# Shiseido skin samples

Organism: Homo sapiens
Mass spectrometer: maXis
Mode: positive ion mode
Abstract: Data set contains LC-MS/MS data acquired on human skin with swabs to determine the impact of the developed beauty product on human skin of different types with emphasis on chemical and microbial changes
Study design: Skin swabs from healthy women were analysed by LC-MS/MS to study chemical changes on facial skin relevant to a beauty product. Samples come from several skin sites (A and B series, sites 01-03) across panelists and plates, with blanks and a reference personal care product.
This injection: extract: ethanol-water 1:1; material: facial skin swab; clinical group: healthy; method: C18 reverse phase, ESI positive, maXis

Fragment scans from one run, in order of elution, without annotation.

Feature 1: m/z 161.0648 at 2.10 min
84.960 / 2; 100.992 / 2; 104.028 / 3; 114.966 / 2; 117.037 / 5; 117.958 / 2; 125.056 / 2; 126.044 / 5; 134.042 / 2; 135.053 / 3; 137.016 / 2; 138.905 / 1; 139.053 / 43; 143.997 / 5; 145.018 / 7; 148.057 / 11; 161.065 / 100

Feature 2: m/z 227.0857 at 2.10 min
93.070 / 11; 100.990 / 12; 117.052 / 13; 127.116 / 13; 138.042 / 16; 146.039 / 22; 148.061 / 15; 167.144 / 12; 169.015 / 11; 169.057 / 11; 174.054 / 29; 179.009 / 11; 183.088 / 10; 186.046 / 13; 187.037 / 10; 189.053 / 9; 195.937 / 9; 199.048 / 9; 207.052 / 17; 211.045 / 10; 211.071 / 21; 227.084 / 100

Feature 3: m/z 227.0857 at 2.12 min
97.996 / 21; 103.023 / 22; 112.028 / 24; 125.060 / 9; 126.948 / 8; 147.051 / 19; 159.033 / 16; 161.064 / 40; 161.961 / 10; 163.028 / 11; 175.106 / 28; 184.969 / 12; 197.120 / 9; 219.052 / 14; 227.089 / 100

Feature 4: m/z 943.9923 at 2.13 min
227.081 / 9; 255.069 / 7; 261.926 / 12; 282.086 / 10; 292.128 / 7; 363.695 / 8; 456.885 / 10; 465.163 / 6; 606.882 / 9; 615.040 / 8; 617.000 / 8; 636.479 / 8; 637.749 / 12; 678.044 / 9; 685.177 / 9; 746.220 / 8; 760.940 / 7; 790.011 / 9; 834.479 / 9; 859.725 / 12; 883.537 / 9; 943.993 / 100

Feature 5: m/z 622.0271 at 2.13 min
161.066 / 52; 185.082 / 6; 204.971 / 7; 229.987 / 5; 247.936 / 6; 265.952 / 7; 267.940 / 6; 289.946 / 7; 291.928 / 7; 321.128 / 12; 349.964 / 7; 353.947 / 6; 386.995 / 5; 399.861 / 6; 411.986 / 6; 461.558 / 6; 498.313 / 6; 533.417 / 7; 540.023 / 7; 558.012 / 8; 619.777 / 8; 622.029 / 100

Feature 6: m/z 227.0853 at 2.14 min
95.023 / 8; 97.026 / 7; 104.032 / 15; 115.092 / 9; 141.047 / 7; 147.048 / 11; 150.971 / 7; 161.015 / 8; 161.063 / 11; 167.072 / 17; 173.012 / 8; 181.037 / 10; 184.055 / 7; 184.967 / 18; 186.957 / 6; 189.053 / 11; 207.054 / 18; 207.934 / 8; 209.189 / 15; 211.072 / 24; 222.036 / 7; 227.087 / 100

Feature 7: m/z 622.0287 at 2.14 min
120.085 / 5; 161.063 / 41; 162.069 / 7; 208.920 / 5; 214.907 / 5; 220.023 / 5; 229.956 / 6; 234.994 / 6; 244.921 / 5; 275.104 / 5; 279.017 / 8; 292.922 / 5; 329.009 / 6; 372.001 / 5; 373.962 / 9; 409.048 / 5; 455.987 / 6; 456.993 / 5; 475.995 / 8; 481.560 / 5; 558.007 / 8; 622.028 / 100

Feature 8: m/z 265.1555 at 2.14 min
166.087 / 26; 208.170 / 3; 233.064 / 12; 234.100 / 12; 242.142 / 11; 249.192 / 12; 251.081 / 13; 265.152 / 100

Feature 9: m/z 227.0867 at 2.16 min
105.934 / 9; 113.037 / 17; 115.093 / 12; 116.033 / 17; 122.035 / 17; 129.038 / 12; 138.073 / 3; 146.041 / 15; 149.062 / 13; 158.960 / 11; 163.031 / 13; 167.043 / 12; 170.059 / 11; 175.063 / 18; 181.058 / 16; 183.057 / 10; 183.175 / 11; 209.120 / 11; 210.044 / 5; 211.072 / 31; 212.948 / 7; 227.086 / 100

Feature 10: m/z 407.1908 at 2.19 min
135.002 / 3; 141.052 / 3; 175.112 / 4; 216.074 / 3; 237.161 / 3; 253.050 / 3; 271.261 / 3; 316.028 / 3; 342.242 / 2; 347.165 / 16; 349.178 / 3; 359.067 / 2; 368.884 / 2; 372.898 / 2; 375.113 / 3; 377.265 / 2; 389.089 / 2; 390.874 / 2; 391.909 / 3; 405.070 / 2; 405.176 / 3; 407.189 / 100

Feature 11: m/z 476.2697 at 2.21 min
125.061 / 9; 133.087 / 30; 153.057 / 13; 165.057 / 10; 171.066 / 13; 177.109 / 18; 185.081 / 32; 195.126 / 28; 215.092 / 35; 229.107 / 29; 244.110 / 10; 259.118 / 47; 260.124 / 23; 265.040 / 10; 273.132 / 27; 281.096 / 17; 303.153 / 15; 304.153 / 11; 366.187 / 12; 427.216 / 100; 428.221 / 38; 460.215 / 11

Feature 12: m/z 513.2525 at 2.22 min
213.106 / 2; 217.055 / 4; 229.858 / 3; 233.078 / 2; 241.024 / 4; 245.030 / 5; 250.076 / 2; 261.133 / 2; 305.169 / 2; 391.005 / 3; 401.180 / 3; 406.879 / 2; 423.194 / 4; 453.796 / 4; 457.232 / 4; 469.134 / 4; 489.202 / 3; 505.247 / 2; 507.493 / 5; 508.193 / 2; 511.237 / 13; 513.251 / 100

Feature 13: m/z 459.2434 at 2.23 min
97.029 / 8; 133.085 / 25; 141.052 / 9; 151.095 / 10; 153.055 / 28; 171.065 / 28; 175.092 / 6; 177.114 / 14; 185.083 / 15; 195.123 / 9; 215.090 / 41; 216.097 / 9; 217.103 / 8; 229.106 / 19; 259.117 / 100; 260.120 / 9; 273.132 / 9; 277.132 / 9; 303.145 / 34; 365.180 / 8; 427.218 / 28; 428.228 / 8

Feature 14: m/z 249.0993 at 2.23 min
117.035 / 5; 123.039 / 2; 136.029 / 3; 144.041 / 4; 147.047 / 3; 151.056 / 2; 154.049 / 3; 163.028 / 3; 165.047 / 2; 169.072 / 3; 174.052 / 2; 179.022 / 3; 183.058 / 4; 185.013 / 2; 185.078 / 5; 189.050 / 3; 205.040 / 4; 207.056 / 10; 211.071 / 4; 227.088 / 5; 233.087 / 16; 249.099 / 100

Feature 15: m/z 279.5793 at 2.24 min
85.027 / 28; 103.040 / 29; 125.030 / 41; 153.053 / 71; 167.062 / 26; 170.995 / 40; 184.039 / 36; 185.010 / 29; 185.086 / 55; 201.019 / 31; 202.063 / 29; 203.024 / 34; 219.067 / 35; 220.023 / 29; 223.050 / 56; 249.099 / 49; 259.065 / 100; 261.065 / 32; 263.187 / 32; 268.069 / 39; 269.075 / 57; 277.073 / 32

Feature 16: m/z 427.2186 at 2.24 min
89.063 / 32; 97.029 / 21; 125.060 / 23; 127.037 / 31; 141.055 / 18; 146.026 / 18; 153.058 / 57; 172.069 / 17; 183.086 / 17; 185.082 / 19; 197.079 / 21; 208.027 / 17; 215.088 / 27; 217.094 / 27; 233.161 / 16; 242.110 / 18; 249.098 / 17; 259.120 / 100; 277.119 / 17; 286.182 / 23; 303.144 / 16; 386.843 / 16

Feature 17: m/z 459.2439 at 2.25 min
133.086 / 21; 141.055 / 8; 153.056 / 24; 154.057 / 5; 171.066 / 13; 185.083 / 12; 195.123 / 20; 197.082 / 11; 215.092 / 40; 216.095 / 10; 217.107 / 6; 229.110 / 10; 241.109 / 6; 259.118 / 100; 260.123 / 17; 261.126 / 6; 303.145 / 73; 304.144 / 13; 347.174 / 6; 365.184 / 8; 427.219 / 40; 428.222 / 9

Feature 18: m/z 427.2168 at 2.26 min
81.043 / 22; 100.017 / 19; 109.028 / 32; 116.075 / 17; 125.058 / 28; 141.056 / 27; 153.056 / 43; 171.066 / 28; 185.079 / 56; 195.125 / 16; 210.074 / 17; 215.090 / 81; 226.113 / 19; 229.107 / 25; 259.120 / 100; 277.131 / 27; 303.144 / 60; 304.140 / 18; 321.162 / 23; 400.944 / 17; 412.187 / 16; 427.217 / 36

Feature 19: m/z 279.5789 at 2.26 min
110.982 / 26; 117.096 / 15; 152.081 / 14; 167.083 / 18; 169.050 / 33; 170.997 / 17; 185.083 / 79; 188.079 / 12; 189.001 / 15; 199.025 / 20; 204.038 / 15; 223.049 / 38; 227.031 / 13; 229.038 / 15; 231.023 / 13; 249.097 / 34; 253.077 / 17; 253.731 / 21; 261.039 / 21; 263.094 / 14; 268.071 / 100; 277.077 / 72

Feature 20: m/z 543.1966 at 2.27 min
110.071 / 5; 190.051 / 6; 191.090 / 6; 225.062 / 7; 249.099 / 6; 251.081 / 8; 253.126 / 6; 257.031 / 5; 259.031 / 5; 347.106 / 12; 365.111 / 7; 397.207 / 6; 409.137 / 8; 453.159 / 8; 481.219 / 6; 481.257 / 6; 497.193 / 100; 498.191 / 26; 498.524 / 6; 499.215 / 6; 506.795 / 6; 541.019 / 7

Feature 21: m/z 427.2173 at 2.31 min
97.029 / 22; 112.083 / 29; 127.039 / 24; 133.087 / 54; 151.094 / 55; 153.058 / 100; 185.074 / 26; 211.058 / 23; 211.990 / 25; 213.143 / 23; 215.090 / 50; 218.101 / 36; 259.128 / 37; 261.130 / 40; 277.100 / 29; 278.093 / 27; 345.163 / 27; 347.189 / 28; 353.068 / 23; 365.153 / 36; 381.119 / 46; 425.220 / 48

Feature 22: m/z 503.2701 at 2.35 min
89.060 / 15; 133.085 / 29; 141.058 / 9; 153.055 / 29; 171.067 / 19; 173.078 / 10; 185.083 / 12; 195.124 / 20; 196.129 / 10; 197.080 / 12; 215.092 / 61; 229.107 / 23; 239.147 / 18; 259.119 / 100; 260.132 / 9; 271.113 / 17; 273.133 / 16; 303.146 / 35; 317.157 / 13; 347.174 / 11; 471.249 / 64; 472.246 / 17

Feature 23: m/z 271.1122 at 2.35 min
97.030 / 3; 132.044 / 3; 138.045 / 3; 139.051 / 4; 145.057 / 3; 150.042 / 3; 152.173 / 3; 167.045 / 3; 202.069 / 6; 207.054 / 8; 218.081 / 3; 219.091 / 3; 224.084 / 3; 233.073 / 3; 234.951 / 4; 240.049 / 3; 249.099 / 9; 251.078 / 8; 255.096 / 7; 258.167 / 5; 262.119 / 3; 271.112 / 100

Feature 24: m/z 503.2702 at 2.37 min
109.028 / 9; 125.060 / 12; 133.086 / 32; 141.054 / 11; 153.054 / 46; 171.065 / 18; 177.112 / 18; 185.082 / 18; 195.122 / 30; 197.083 / 16; 215.092 / 42; 229.108 / 22; 239.150 / 18; 241.108 / 14; 259.117 / 100; 260.124 / 15; 271.112 / 16; 273.134 / 27; 303.146 / 65; 304.150 / 10; 347.171 / 31; 471.244 / 53

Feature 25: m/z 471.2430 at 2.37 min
89.061 / 26; 113.062 / 24; 125.063 / 22; 133.085 / 27; 146.026 / 14; 153.056 / 31; 165.060 / 17; 171.065 / 35; 172.074 / 15; 177.111 / 21; 185.084 / 52; 195.129 / 23; 215.092 / 48; 251.138 / 13; 259.119 / 100; 303.142 / 92; 346.681 / 18; 347.169 / 35; 348.171 / 14; 349.180 / 13; 419.014 / 15; 471.244 / 42

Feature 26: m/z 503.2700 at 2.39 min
133.086 / 18; 153.054 / 43; 171.064 / 15; 177.114 / 7; 185.081 / 11; 195.123 / 17; 197.080 / 15; 215.092 / 29; 216.098 / 6; 229.109 / 9; 239.148 / 6; 241.106 / 12; 259.118 / 68; 260.121 / 13; 303.144 / 100; 304.147 / 18; 321.154 / 7; 347.170 / 48; 348.173 / 6; 365.185 / 6; 471.241 / 29; 472.246 / 8

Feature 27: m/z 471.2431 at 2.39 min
89.062 / 8; 133.089 / 20; 141.056 / 10; 153.055 / 25; 154.054 / 10; 171.064 / 23; 185.015 / 8; 185.084 / 18; 195.119 / 17; 197.081 / 17; 215.090 / 41; 218.096 / 8; 229.107 / 14; 241.110 / 7; 259.118 / 100; 260.119 / 7; 290.080 / 8; 303.147 / 69; 304.147 / 28; 347.167 / 48; 464.754 / 11; 469.269 / 9

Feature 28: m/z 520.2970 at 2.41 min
97.027 / 8; 133.084 / 8; 151.094 / 7; 153.054 / 28; 171.064 / 9; 195.125 / 14; 197.081 / 15; 215.092 / 29; 239.151 / 9; 241.108 / 16; 259.119 / 48; 271.114 / 35; 285.134 / 11; 303.144 / 100; 304.148 / 16; 305.158 / 7; 321.152 / 9; 347.169 / 67; 348.174 / 12; 391.200 / 11; 471.244 / 72; 472.247 / 16

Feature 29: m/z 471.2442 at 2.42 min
97.031 / 20; 109.026 / 19; 133.088 / 26; 141.057 / 25; 151.099 / 28; 153.056 / 57; 154.061 / 25; 189.042 / 33; 195.122 / 32; 197.079 / 37; 215.090 / 82; 239.150 / 23; 249.097 / 21; 259.116 / 92; 303.146 / 100; 304.148 / 18; 318.002 / 21; 347.173 / 51; 348.180 / 36; 349.191 / 22; 468.748 / 23; 471.247 / 40

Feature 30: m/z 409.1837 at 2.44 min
106.029 / 1; 120.082 / 1; 129.104 / 1; 136.076 / 1; 203.077 / 1; 207.138 / 1; 214.083 / 1; 251.073 / 1; 263.107 / 1; 271.122 / 1; 285.059 / 1; 297.023 / 1; 301.878 / 1; 304.180 / 1; 322.903 / 1; 337.114 / 1; 337.198 / 1; 368.885 / 1; 375.066 / 1; 392.181 / 1; 407.191 / 2; 409.184 / 100

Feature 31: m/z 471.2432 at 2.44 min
101.060 / 32; 133.087 / 72; 151.098 / 39; 153.051 / 46; 177.114 / 32; 185.084 / 38; 187.133 / 31; 195.131 / 66; 205.013 / 38; 215.091 / 90; 259.116 / 64; 260.024 / 37; 285.129 / 34; 303.144 / 58; 343.199 / 36; 349.186 / 36; 361.185 / 36; 371.219 / 36; 384.188 / 32; 420.027 / 36; 430.965 / 41; 471.247 / 100

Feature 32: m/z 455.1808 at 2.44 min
167.074 / 2; 189.045 / 2; 205.091 / 8; 207.054 / 5; 233.074 / 11; 234.072 / 4; 251.080 / 13; 255.105 / 2; 259.086 / 5; 271.113 / 14; 277.094 / 11; 278.139 / 2; 295.108 / 3; 303.117 / 6; 321.121 / 4; 365.155 / 5; 409.175 / 100; 410.176 / 14; 412.247 / 3

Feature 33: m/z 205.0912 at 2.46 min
139.052 / 2; 145.014 / 1; 152.059 / 1; 161.066 / 16; 162.066 / 1; 163.025 / 1; 174.073 / 1; 181.036 / 1; 182.077 / 1; 183.078 / 28; 184.075 / 1; 189.043 / 2; 195.053 / 1; 205.091 / 100

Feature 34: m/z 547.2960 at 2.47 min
133.086 / 19; 153.056 / 32; 171.065 / 20; 177.113 / 17; 185.081 / 16; 195.124 / 12; 197.081 / 14; 215.091 / 36; 229.107 / 11; 239.148 / 15; 259.117 / 64; 260.124 / 8; 273.134 / 17; 283.179 / 13; 293.125 / 13; 303.144 / 100; 304.146 / 13; 317.156 / 8; 347.170 / 19; 391.195 / 9; 515.268 / 47; 516.277 / 8

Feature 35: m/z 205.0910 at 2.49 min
139.050 / 5; 139.077 / 4; 152.058 / 5; 161.063 / 9; 170.965 / 2; 181.040 / 3; 183.077 / 14; 184.084 / 5; 186.933 / 2; 188.094 / 1; 189.049 / 3; 205.091 / 100

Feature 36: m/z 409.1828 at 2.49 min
97.035 / 7; 107.032 / 8; 154.058 / 6; 165.060 / 10; 166.084 / 8; 181.085 / 10; 184.984 / 5; 211.103 / 9; 267.008 / 6; 268.083 / 10; 311.063 / 5; 316.838 / 7; 352.888 / 8; 363.108 / 9; 365.141 / 5; 369.125 / 10; 372.128 / 8; 375.213 / 7; 406.131 / 4; 407.198 / 21; 407.254 / 9; 409.185 / 100

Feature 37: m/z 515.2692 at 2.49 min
97.035 / 14; 133.085 / 12; 141.051 / 14; 153.057 / 39; 171.063 / 29; 177.116 / 23; 195.123 / 18; 215.092 / 20; 221.132 / 10; 229.109 / 21; 239.156 / 31; 242.113 / 18; 259.118 / 65; 273.135 / 27; 303.145 / 100; 304.153 / 19; 305.159 / 12; 347.171 / 36; 348.174 / 15; 391.205 / 16; 484.283 / 11; 485.226 / 12

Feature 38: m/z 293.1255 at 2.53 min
144.044 / 1; 145.020 / 1; 163.028 / 2; 166.057 / 3; 180.053 / 2; 181.038 / 2; 187.063 / 1; 188.072 / 2; 189.046 / 5; 190.068 / 3; 197.076 / 1; 202.069 / 2; 207.056 / 6; 212.083 / 1; 224.083 / 3; 233.068 / 2; 251.081 / 4; 255.095 / 1; 271.111 / 5; 272.112 / 2; 277.111 / 11; 293.125 / 100

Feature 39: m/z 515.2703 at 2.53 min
133.087 / 41; 141.045 / 19; 151.097 / 17; 153.054 / 36; 160.056 / 16; 179.071 / 17; 197.079 / 33; 215.090 / 27; 216.092 / 16; 239.153 / 24; 241.107 / 34; 259.115 / 73; 277.109 / 26; 293.128 / 100; 294.128 / 21; 295.122 / 16; 303.143 / 87; 304.144 / 22; 305.153 / 22; 347.170 / 62; 391.193 / 46; 515.265 / 34

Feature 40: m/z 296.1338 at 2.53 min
89.062 / 20; 107.008 / 18; 141.046 / 18; 145.017 / 20; 148.057 / 22; 173.046 / 19; 177.036 / 18; 183.026 / 21; 185.081 / 22; 185.136 / 19; 191.062 / 23; 193.068 / 25; 211.042 / 26; 219.081 / 33; 240.152 / 20; 243.923 / 22; 259.156 / 18; 260.099 / 19; 279.108 / 36; 281.113 / 23; 294.131 / 100; 296.136 / 87

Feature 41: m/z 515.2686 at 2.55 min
109.026 / 22; 133.087 / 30; 151.100 / 18; 153.053 / 45; 181.045 / 27; 195.124 / 31; 215.091 / 35; 252.069 / 17; 256.118 / 16; 259.119 / 100; 265.084 / 22; 293.130 / 42; 299.102 / 17; 303.144 / 57; 347.169 / 60; 347.196 / 17; 391.200 / 22; 413.215 / 19; 419.180 / 18; 454.852 / 18; 507.507 / 17; 513.725 / 21

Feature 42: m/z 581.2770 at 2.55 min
123.045 / 1; 125.065 / 1; 171.039 / 1; 221.095 / 1; 253.079 / 1; 261.127 / 1; 270.116 / 1; 275.060 / 1; 301.119 / 1; 304.110 / 1; 338.933 / 1; 350.133 / 1; 353.168 / 1; 358.137 / 1; 364.140 / 1; 420.327 / 1; 441.042 / 1; 479.071 / 1; 529.422 / 2; 541.245 / 1; 579.181 / 1; 581.277 / 100

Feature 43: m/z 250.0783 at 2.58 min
87.036 / 14; 97.031 / 14; 98.978 / 13; 107.050 / 47; 115.035 / 37; 119.017 / 30; 140.985 / 21; 150.087 / 14; 154.046 / 14; 158.998 / 18; 163.052 / 16; 168.922 / 12; 170.999 / 17; 172.053 / 18; 182.988 / 13; 184.058 / 18; 184.190 / 15; 193.061 / 38; 202.069 / 14; 219.014 / 34; 239.022 / 13; 250.078 / 100

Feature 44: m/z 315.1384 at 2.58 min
138.048 / 3; 139.050 / 2; 147.051 / 1; 160.057 / 2; 161.069 / 3; 166.057 / 1; 167.068 / 1; 175.062 / 1; 182.073 / 1; 189.043 / 4; 193.064 / 2; 194.071 / 2; 207.053 / 7; 208.059 / 2; 233.071 / 6; 240.106 / 1; 251.081 / 4; 275.084 / 1; 277.092 / 3; 293.125 / 5; 299.128 / 10; 315.139 / 100

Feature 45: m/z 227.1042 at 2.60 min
113.024 / 1; 146.120 / 2; 161.064 / 9; 163.027 / 2; 174.075 / 4; 181.037 / 3; 183.078 / 13; 184.079 / 2; 189.038 / 4; 196.082 / 2; 205.091 / 26; 207.051 / 3; 209.152 / 1; 214.070 / 1; 225.067 / 1; 227.104 / 100

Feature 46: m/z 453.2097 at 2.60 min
86.097 / 6; 121.063 / 4; 132.116 / 3; 139.042 / 5; 155.089 / 3; 193.056 / 3; 259.123 / 2; 277.068 / 3; 281.085 / 4; 292.831 / 5; 296.190 / 5; 309.081 / 3; 315.182 / 4; 334.113 / 5; 361.081 / 3; 361.142 / 3; 367.110 / 3; 393.213 / 4; 436.177 / 3; 451.219 / 23; 451.356 / 3; 453.209 / 100

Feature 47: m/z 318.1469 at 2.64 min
123.023 / 4; 131.033 / 4; 162.070 / 5; 173.078 / 5; 175.052 / 4; 177.112 / 6; 185.126 / 5; 189.078 / 6; 191.054 / 4; 193.064 / 10; 205.102 / 5; 217.087 / 4; 223.991 / 5; 234.093 / 5; 239.155 / 6; 259.114 / 5; 260.913 / 4; 263.104 / 7; 273.090 / 5; 300.133 / 4; 316.140 / 31; 318.147 / 100

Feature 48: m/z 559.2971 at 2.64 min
109.027 / 19; 125.063 / 36; 153.057 / 56; 171.062 / 23; 195.121 / 29; 197.134 / 23; 215.091 / 25; 229.121 / 22; 239.147 / 34; 241.110 / 24; 259.117 / 100; 283.174 / 32; 285.134 / 19; 303.145 / 49; 305.158 / 18; 315.138 / 37; 347.165 / 56; 348.175 / 34; 365.182 / 18; 372.024 / 20; 391.196 / 55; 551.438 / 20

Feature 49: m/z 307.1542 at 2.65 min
87.022 / 28; 97.028 / 26; 131.033 / 37; 133.085 / 42; 152.072 / 27; 161.059 / 29; 173.077 / 66; 176.061 / 29; 189.089 / 28; 191.077 / 26; 211.089 / 27; 216.175 / 28; 217.096 / 100; 219.080 / 49; 259.118 / 37; 266.994 / 27; 274.070 / 26; 285.129 / 37; 291.134 / 92; 305.056 / 27; 305.157 / 37; 307.156 / 43

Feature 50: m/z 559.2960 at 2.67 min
133.087 / 31; 153.056 / 20; 177.114 / 15; 197.076 / 33; 215.092 / 25; 217.103 / 16; 241.112 / 27; 259.118 / 87; 260.130 / 22; 261.139 / 22; 273.140 / 19; 283.176 / 16; 285.130 / 28; 303.143 / 95; 305.154 / 15; 337.154 / 17; 347.173 / 100; 367.117 / 15; 455.715 / 19; 526.270 / 21; 557.314 / 18; 559.297 / 16

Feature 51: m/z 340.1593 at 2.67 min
153.061 / 6; 157.086 / 6; 161.060 / 6; 163.061 / 5; 167.059 / 5; 178.058 / 6; 188.069 / 6; 193.064 / 6; 195.064 / 10; 197.078 / 7; 202.063 / 5; 202.086 / 6; 219.078 / 11; 237.066 / 5; 237.088 / 5; 259.116 / 5; 261.133 / 7; 307.125 / 6; 337.152 / 5; 337.656 / 19; 338.156 / 71; 340.160 / 100

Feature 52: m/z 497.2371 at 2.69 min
139.038 / 1; 166.086 / 1; 173.133 / 1; 181.052 / 1; 191.075 / 1; 200.061 / 1; 253.115 / 1; 292.971 / 1; 334.123 / 1; 337.149 / 3; 349.050 / 1; 356.113 / 1; 413.684 / 1; 415.138 / 1; 424.170 / 1; 425.066 / 1; 458.250 / 1; 481.216 / 1; 483.273 / 1; 494.275 / 1; 495.247 / 3; 497.238 / 100

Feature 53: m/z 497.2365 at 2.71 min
109.066 / 5; 204.061 / 6; 237.082 / 5; 249.112 / 5; 255.032 / 5; 261.876 / 6; 267.047 / 4; 315.136 / 4; 330.965 / 5; 337.149 / 11; 339.904 / 5; 348.136 / 5; 374.170 / 4; 385.115 / 5; 391.203 / 10; 411.415 / 6; 437.252 / 5; 469.122 / 5; 473.211 / 4; 482.286 / 6; 495.243 / 39; 497.236 / 100

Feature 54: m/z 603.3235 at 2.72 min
109.030 / 7; 133.090 / 6; 153.054 / 14; 161.082 / 6; 171.067 / 6; 219.105 / 6; 241.104 / 16; 249.111 / 100; 250.118 / 12; 251.118 / 12; 259.115 / 20; 267.124 / 27; 268.128 / 11; 303.143 / 17; 304.144 / 6; 315.142 / 28; 347.171 / 20; 391.197 / 19; 435.226 / 16; 462.128 / 8; 479.253 / 7; 603.319 / 8

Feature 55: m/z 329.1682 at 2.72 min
97.030 / 16; 109.025 / 12; 125.058 / 17; 133.090 / 23; 148.010 / 10; 153.054 / 28; 156.990 / 10; 163.062 / 10; 173.078 / 100; 174.081 / 12; 197.081 / 11; 217.103 / 79; 218.104 / 10; 219.082 / 24; 241.108 / 13; 245.163 / 10; 249.107 / 13; 261.128 / 56; 303.141 / 11; 305.160 / 20; 313.149 / 13; 320.103 / 19

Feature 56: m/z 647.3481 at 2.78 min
109.030 / 26; 153.052 / 15; 177.116 / 12; 197.085 / 13; 215.060 / 11; 239.148 / 11; 241.102 / 18; 242.114 / 11; 259.120 / 22; 279.142 / 13; 285.133 / 26; 303.155 / 32; 337.151 / 14; 347.171 / 44; 348.184 / 22; 355.218 / 12; 391.196 / 100; 393.099 / 10; 435.226 / 72; 436.234 / 21; 479.254 / 31; 647.347 / 23

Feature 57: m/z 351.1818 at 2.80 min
89.062 / 29; 109.028 / 19; 129.052 / 29; 153.055 / 74; 173.079 / 89; 174.081 / 19; 175.094 / 14; 193.062 / 15; 195.123 / 21; 215.095 / 22; 217.104 / 100; 218.110 / 22; 220.106 / 16; 241.108 / 16; 261.131 / 88; 263.109 / 18; 304.144 / 17; 305.157 / 47; 335.799 / 14; 336.170 / 18; 341.155 / 13; 349.187 / 24

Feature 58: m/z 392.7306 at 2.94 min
89.060 / 68; 109.030 / 72; 133.086 / 74; 151.097 / 100; 152.102 / 23; 153.054 / 50; 168.122 / 24; 173.082 / 26; 195.123 / 49; 197.082 / 24; 215.092 / 29; 217.105 / 55; 261.129 / 73; 283.177 / 27; 284.172 / 24; 303.147 / 36; 305.157 / 90; 317.155 / 23; 327.199 / 37; 347.168 / 23; 349.184 / 45; 391.200 / 40

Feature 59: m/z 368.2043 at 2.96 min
89.059 / 31; 107.071 / 39; 109.027 / 40; 125.056 / 38; 133.087 / 100; 142.070 / 35; 151.091 / 42; 153.053 / 38; 171.065 / 76; 177.109 / 38; 195.125 / 81; 215.088 / 31; 221.141 / 44; 239.151 / 93; 259.114 / 46; 276.115 / 33; 283.108 / 37; 283.169 / 41; 285.141 / 38; 321.138 / 32; 347.167 / 42; 366.208 / 28

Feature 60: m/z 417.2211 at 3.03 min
89.062 / 22; 109.030 / 21; 129.052 / 16; 133.086 / 42; 153.055 / 23; 173.077 / 53; 195.121 / 23; 197.080 / 19; 217.104 / 84; 239.150 / 16; 241.108 / 19; 261.129 / 100; 273.129 / 13; 285.135 / 15; 303.142 / 21; 305.156 / 61; 306.165 / 17; 347.174 / 29; 349.184 / 41; 391.194 / 21; 393.212 / 28; 413.176 / 16
